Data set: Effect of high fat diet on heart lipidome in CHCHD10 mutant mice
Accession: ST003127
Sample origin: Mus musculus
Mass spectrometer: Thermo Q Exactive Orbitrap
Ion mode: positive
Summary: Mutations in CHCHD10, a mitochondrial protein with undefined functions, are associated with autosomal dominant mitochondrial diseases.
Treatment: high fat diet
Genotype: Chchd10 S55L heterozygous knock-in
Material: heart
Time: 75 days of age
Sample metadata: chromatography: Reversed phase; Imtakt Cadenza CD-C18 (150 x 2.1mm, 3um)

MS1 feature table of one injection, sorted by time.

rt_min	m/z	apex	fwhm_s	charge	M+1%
21.12	960.733	8.4e5	9	1	61
21.12	982.715	8.1e5	9	1	63
21.12	1152.108	6.4e5	7	1	87
21.12	634.574	5.4e5	11	1	47
21.12	676.533	4.0e5	15	1	49
21.12	856.678	3.1e5	8	-	-
21.14	638.655	2.9e6	9	1	44
21.14	624.642	1.5e6	9	1	41
21.14	623.619	1.3e6	11	-	-
21.14	603.523	1.2e6	8	1	32
21.14	1130.126	1.0e6	7	1	97
21.14	618.545	5.2e5	9	1	38
21.14	310.310	4.1e5	7	-	-
21.14	769.422	2.5e5	7	-	-
21.16	588.571	3.6e6	9	1	43
21.16	607.585	1.9e6	9	1	23
21.16	838.682	1.6e6	13	1	28
21.16	831.664	7.7e5	14	-	-
21.16	764.639	7.6e5	11	1	48
21.16	1158.784	5.1e5	9	1	81
21.16	876.684	5.0e5	12	1	60
21.16	1136.802	4.7e5	9	1	87
21.16	282.279	3.7e5	12	-	-
21.16	728.639	2.9e5	7	-	-
21.16	720.672	2.7e5	8	-	-
21.16	630.618	2.5e5	8	-	-
21.18	810.682	3.8e6	8	1	46
21.18	628.563	2.9e6	9	1	40
21.18	792.668	1.1e6	8	1	58
21.18	387.289	9.4e5	8	1	33
21.18	848.638	8.3e5	8	1	59
21.18	623.501	4.1e5	9	1	56
21.18	922.656	2.7e5	18	-	-
21.20	827.699	4.5e6	13	1	55
21.20	849.681	7.5e5	12	1	58
21.22	804.647	1.2e6	11	1	45
21.22	698.592	7.8e5	19	1	46
21.22	800.653	3.8e5	12	-	-
21.22	744.589	2.6e5	23	1	71
21.24	811.664	2.7e6	8	1	53
21.24	830.661	1.5e6	17	-	-
21.24	774.636	8.5e5	13	1	49
21.24	795.611	2.7e5	12	-	-
21.26	833.709	3.2e6	11	1	54
21.26	766.655	2.4e6	9	1	56
21.26	822.622	1.6e6	6	1	47
21.26	855.693	5.5e5	11	-	-
21.26	604.602	5.1e5	11	1	42
21.26	880.676	4.4e5	9	1	66
21.26	858.636	4.3e5	9	1	53
21.26	824.166	3.0e5	5	-	-
21.26	682.633	2.6e5	9	-	-
21.28	839.639	1.7e6	8	1	58
21.28	908.643	1.5e6	9	1	47
21.28	891.655	4.9e5	8	1	50
21.28	822.672	4.1e5	15	-	-
21.28	633.601	3.0e5	19	-	-
21.28	881.624	2.9e5	6	1	60
21.30	719.558	9.1e5	15	1	48
21.30	704.617	5.6e5	9	1	67
21.30	754.654	4.5e5	14	1	53
21.32	607.470	2.7e6	8	1	46
21.32	652.552	1.7e6	7	-	-
21.32	878.699	1.6e6	9	1	55
21.32	1160.002	1.1e6	6	1	57
21.32	728.598	4.7e5	26	1	48
21.32	752.505	4.0e5	10	-	-
21.32	724.608	3.4e5	17	-	-
21.32	567.554	3.1e5	12	-	-
21.32	1168.784	2.8e5	11	-	-
21.34	1186.017	3.9e6	8	1	79
21.34	714.603	3.1e6	10	1	49
21.34	287.237	7.1e5	8	-	-
21.34	697.575	4.1e5	10	-	-
21.34	668.616	3.5e5	7	-	-
21.34	343.311	3.3e5	6	-	-
21.36	627.534	2.5e6	11	1	49
21.36	361.273	1.6e6	10	1	28
21.36	569.514	1.3e6	7	1	31
21.36	678.567	1.2e6	11	1	54
21.36	832.619	1.0e6	13	1	48
21.36	655.565	1.0e6	8	1	55
21.36	784.621	1.0e6	10	1	50
21.36	672.591	7.0e5	11	1	50
21.36	695.549	4.2e5	14	-	-
21.36	1184.808	4.0e5	11	-	-
21.36	781.674	3.8e5	8	-	-
21.36	620.560	3.5e5	6	-	-
21.38	808.620	4.7e6	10	1	57
21.38	912.706	3.2e6	11	1	77
21.38	646.576	2.8e6	8	1	40
21.38	671.560	1.1e6	8	-	-
21.38	702.488	1.0e6	13	1	35
21.38	670.535	9.8e5	7	-	-
21.38	830.603	8.4e5	19	-	-
21.38	654.602	7.9e5	13	1	44
21.38	798.634	5.6e5	7	-	-
21.38	919.697	5.4e5	10	-	-
21.38	679.481	3.9e5	11	-	-
21.38	660.951	3.6e5	13	-	-
21.40	629.550	5.2e6	17	1	45
21.40	852.683	1.6e6	11	1	53
21.40	725.396	1.5e6	8	1	42
21.40	895.679	9.7e5	10	1	52
21.40	1167.780	4.6e5	11	-	-
21.40	313.254	3.4e5	7	-	-
21.40	491.429	3.2e5	8	-	-
21.42	651.531	1.1e6	11	-	-
21.42	856.678	1.0e6	10	1	75
21.42	639.619	8.6e5	19	-	-
21.42	917.661	6.9e5	12	-	-
21.42	473.399	6.6e5	65	-	-
21.42	265.252	6.4e5	6	-	-
21.42	1194.799	4.6e5	20	-	-
21.42	734.513	4.4e5	12	-	-
21.42	738.624	3.9e5	8	-	-
21.42	695.636	3.3e5	7	-	-
21.42	661.951	3.1e5	19	-	-
21.44	918.698	1.2e6	8	-	-
21.44	711.514	9.2e5	15	1	51
21.44	712.607	6.1e5	17	-	-
21.44	701.485	5.2e5	9	-	-
21.44	705.496	4.4e5	7	-	-
21.44	708.649	4.3e5	5	-	-
21.44	778.572	3.3e5	8	-	-
21.44	797.586	3.3e5	7	-	-
21.46	728.504	1.7e6	15	1	44
21.46	681.622	8.1e5	17	-	-
21.46	722.665	2.8e5	8	-	-
21.47	704.582	1.3e6	11	1	48
21.47	553.390	5.7e5	91	-	-
21.49	365.305	1.5e6	9	1	29
21.49	694.634	4.8e5	17	-	-
21.49	746.606	3.7e5	8	1	70
21.49	482.405	3.6e5	11	-	-
21.49	807.607	2.6e5	9	-	-
21.49	813.619	2.6e5	9	-	-
21.49	626.608	2.4e5	13	-	-
21.51	647.560	2.6e6	8	1	48
21.51	685.517	2.5e6	9	1	53
21.51	810.636	1.9e6	9	1	46
21.51	652.634	1.5e6	8	1	53
21.51	974.750	1.4e6	8	1	58
21.51	367.320	1.3e6	9	1	25
21.51	644.557	1.1e6	7	1	22
21.51	834.636	9.0e5	9	-	-
21.51	552.571	8.1e5	9	1	39
21.51	1193.797	6.0e5	18	-	-
21.51	754.520	3.6e5	8	-	-
21.51	676.587	2.9e5	9	-	-
21.51	1070.328	2.8e5	7	1	101
21.51	649.516	2.5e5	7	-	-
21.51	763.603	2.5e5	13	-	-
21.53	695.701	3.2e6	9	1	54
21.53	681.686	2.9e6	9	1	48
21.53	632.538	2.7e6	11	1	49
21.53	638.615	2.2e6	18	-	-
21.53	558.561	1.8e6	8	1	40
21.53	746.641	1.3e6	12	1	52
21.53	690.649	8.9e5	12	-	-
21.53	996.731	6.9e5	9	1	65
21.53	706.633	2.5e5	11	-	-
21.55	747.733	1.9e6	8	1	58
21.55	680.618	1.8e6	18	-	-
21.55	684.570	1.7e6	11	1	51
21.55	1188.156	1.6e6	7	1	99
21.55	733.717	1.5e6	11	1	52
21.55	704.665	6.7e5	13	1	39
21.55	578.659	6.5e5	11	-	-
21.55	264.268	6.1e5	8	-	-
21.55	785.624	5.0e5	20	-	-
21.55	579.662	5.0e5	7	-	-
21.55	719.702	4.4e5	11	1	72
21.55	599.504	4.3e5	8	-	-
21.55	701.541	4.3e5	7	1	58
21.55	263.237	4.2e5	8	-	-
21.55	610.592	4.0e5	7	-	-
21.55	772.658	3.5e5	11	-	-
21.57	579.535	9.7e5	7	1	43
21.57	667.668	8.8e5	8	1	46
21.57	726.624	7.8e5	18	1	47
21.57	828.684	7.6e5	11	1	46
21.57	920.710	6.0e5	15	-	-
21.57	588.544	3.7e5	5	-	-
21.57	786.680	3.6e5	11	-	-
21.57	847.687	2.6e5	13	-	-
21.59	371.315	4.0e6	323	-	-
21.59	388.342	7.0e5	193	-	-
21.59	561.524	5.8e5	9	1	48
21.59	606.554	5.4e5	6	-	-
21.59	622.577	5.0e5	8	1	40
21.59	1057.743	4.5e5	8	1	68
21.59	691.653	4.4e5	14	-	-
21.61	758.605	4.3e6	11	1	49
21.61	732.589	3.1e6	9	1	46
21.61	721.717	1.7e6	9	1	47
21.61	707.702	1.5e6	8	1	48
21.61	714.603	1.4e6	8	1	53
21.61	1052.788	1.3e6	9	1	64
21.61	752.639	7.2e5	14	1	49
